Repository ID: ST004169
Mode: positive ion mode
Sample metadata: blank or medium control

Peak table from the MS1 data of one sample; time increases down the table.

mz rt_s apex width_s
162.984 992 1.1e4 27
155.056 992 9.5e3 56
212.084 994 2.1e4 19
126.077 994 1.2e4 115
83.058 994 1.2e4 23
199.096 994 1.1e4 50
232.154 994 1.0e4 37
208.133 994 8.3e3 27
210.100 996 1.2e4 77
118.091 998 2.2e4 33
146.925 998 8.5e3 21
218.138 998 7.7e3 20
123.081 1001 2.3e4 11
138.055 1001 2.0e4 41
103.051 1001 1.4e4 98
167.101 1001 1.3e4 64
98.060 1001 1.0e4 61
203.223 1001 1.0e4 19
179.064 1001 9.1e3 25
91.055 1003 2.2e4 201
222.148 1003 1.0e4 35
170.997 1003 9.3e3 14
186.221 1003 8.7e3 37
185.153 1003 8.3e3 21
135.117 1003 8.1e3 15
286.237 1003 7.9e3 20
144.982 1005 1.1e5 74
227.211 1005 9.9e3 29
296.052 1005 8.9e3 25
229.118 1005 6.9e3 12
374.903 1006 1.1e4 31
258.170 1006 9.6e3 19
124.041 1009 3.0e4 77
257.150 1009 1.7e4 56
92.071 1009 1.6e4 258
244.154 1009 1.4e4 62
149.128 1009 1.3e4 37
120.066 1009 9.4e3 14
130.061 1009 8.0e3 24
98.097 1009 7.3e3 12
